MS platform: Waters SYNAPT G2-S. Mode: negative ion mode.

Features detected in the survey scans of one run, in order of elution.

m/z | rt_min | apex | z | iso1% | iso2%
347.188 | 7.00 | 4.5e2 | - | - | -
180.912 | 7.00 | 3.7e2 | - | - | -
297.116 | 7.00 | 2.8e2 | - | - | -
270.117 | 7.00 | 2.8e2 | - | - | -
287.044 | 7.00 | 2.4e2 | - | - | -
157.087 | 7.02 | 3.0e3 | 1 | 13 | -
279.124 | 7.02 | 1.4e3 | - | - | -
164.071 | 7.02 | 1.0e3 | - | - | -
279.160 | 7.02 | 7.2e2 | - | - | -
443.227 | 7.02 | 5.8e2 | - | - | -
249.112 | 7.02 | 5.5e2 | - | - | -
602.229 | 7.02 | 4.9e2 | - | - | -
354.137 | 7.02 | 4.6e2 | - | - | -
241.144 | 7.02 | 3.8e2 | - | - | -
509.238 | 7.02 | 3.5e2 | - | - | -
276.128 | 7.02 | 2.5e2 | - | - | -
285.170 | 7.04 | 1.4e3 | - | - | -
347.165 | 7.04 | 1.2e3 | - | - | -
337.037 | 7.04 | 1.1e3 | - | - | -
301.165 | 7.04 | 1.0e3 | - | - | -
241.017 | 7.04 | 7.3e2 | - | - | -
395.172 | 7.04 | 6.5e2 | - | - | -
369.191 | 7.04 | 3.9e2 | - | - | -
323.147 | 7.04 | 3.6e2 | - | - | -
179.071 | 7.04 | 2.8e2 | - | - | -
311.151 | 7.04 | 2.7e2 | - | - | -
238.144 | 7.06 | 1.8e3 | 1 | 19 | -
178.123 | 7.06 | 1.6e3 | - | - | -
229.144 | 7.06 | 1.1e3 | - | - | -
353.196 | 7.06 | 8.2e2 | - | - | -
227.129 | 7.06 | 5.7e2 | - | - | -
393.156 | 7.06 | 4.2e2 | - | - | -
459.202 | 7.06 | 3.7e2 | - | - | -
953.446 | 7.06 | 2.8e2 | - | - | -
169.123 | 7.06 | 2.8e2 | - | - | -
250.145 | 7.07 | 1.6e3 | - | - | -
380.179 | 7.07 | 9.1e2 | - | - | -
359.186 | 7.07 | 5.5e2 | - | - | -
191.074 | 7.07 | 3.5e2 | - | - | -
225.074 | 7.07 | 3.4e2 | - | - | -
957.506 | 7.09 | 2.7e3 | 1 | 46 | -
471.087 | 7.09 | 3.6e2 | - | - | -
388.179 | 7.09 | 3.4e2 | - | - | -
309.207 | 7.09 | 3.4e2 | - | - | -
395.006 | 7.09 | 3.2e2 | - | - | -
204.030 | 7.09 | 3.1e2 | - | - | -
297.167 | 7.09 | 2.7e2 | - | - | -
418.224 | 7.09 | 2.4e2 | - | - | -
362.982 | 7.09 | 2.4e2 | - | - | -
365.163 | 7.11 | 2.8e3 | - | - | -
376.997 | 7.11 | 2.7e3 | 1 | 25 | -
297.039 | 7.11 | 1.1e3 | - | - | -
262.108 | 7.11 | 6.9e2 | - | - | -
956.464 | 7.11 | 6.4e2 | - | - | -
310.104 | 7.11 | 3.0e2 | - | - | -
346.985 | 7.11 | 2.8e2 | - | - | -
395.138 | 7.12 | 5.7e2 | - | - | -
351.055 | 7.12 | 5.5e2 | - | - | -
327.090 | 7.12 | 4.2e2 | - | - | -
361.131 | 7.12 | 3.5e2 | - | - | -
267.089 | 7.12 | 2.4e2 | - | - | -
427.070 | 7.14 | 2.6e3 | 1 | 23 | -
270.171 | 7.14 | 2.6e3 | - | - | -
364.998 | 7.14 | 1.2e3 | 1 | 14 | -
301.082 | 7.14 | 6.1e2 | - | - | -
611.144 | 7.14 | 3.5e2 | - | - | -
147.044 | 7.14 | 3.4e2 | - | - | -
291.038 | 7.14 | 3.2e2 | - | - | -
351.218 | 7.14 | 2.6e2 | - | - | -
411.204 | 7.17 | 1.4e3 | - | - | -
264.125 | 7.17 | 1.2e3 | - | - | -
329.233 | 7.17 | 1.2e3 | - | - | -
319.122 | 7.17 | 1.1e3 | 1 | 16 | -
308.126 | 7.17 | 6.0e2 | - | - | -
397.059 | 7.17 | 5.4e2 | - | - | -
361.169 | 7.17 | 4.0e2 | - | - | -
619.311 | 7.17 | 4.0e2 | - | - | -
391.152 | 7.17 | 3.7e2 | - | - | -
268.157 | 7.17 | 3.7e2 | - | - | -
527.038 | 7.17 | 3.6e2 | - | - | -
267.029 | 7.17 | 3.3e2 | - | - | -
359.167 | 7.17 | 3.3e2 | - | - | -
381.027 | 7.17 | 3.0e2 | - | - | -
361.140 | 7.17 | 2.9e2 | - | - | -
227.149 | 7.17 | 2.4e2 | - | - | -
275.005 | 7.19 | 3.5e3 | 1 | 11 | 12
295.155 | 7.19 | 2.0e3 | - | - | -
361.002 | 7.19 | 1.8e3 | - | - | -
289.021 | 7.19 | 1.6e3 | 1 | 19 | -
225.149 | 7.19 | 1.2e3 | - | - | -
349.038 | 7.19 | 1.2e3 | - | - | -
365.197 | 7.19 | 7.4e2 | - | - | -
281.045 | 7.19 | 5.3e2 | - | - | -
337.165 | 7.19 | 3.7e2 | - | - | -
957.468 | 7.19 | 3.5e2 | - | - | -
313.073 | 7.19 | 3.4e2 | - | - | -
391.176 | 7.19 | 3.3e2 | - | - | -
343.088 | 7.19 | 3.2e2 | - | - | -
317.106 | 7.19 | 2.7e2 | - | - | -
345.158 | 7.19 | 2.6e2 | - | - | -
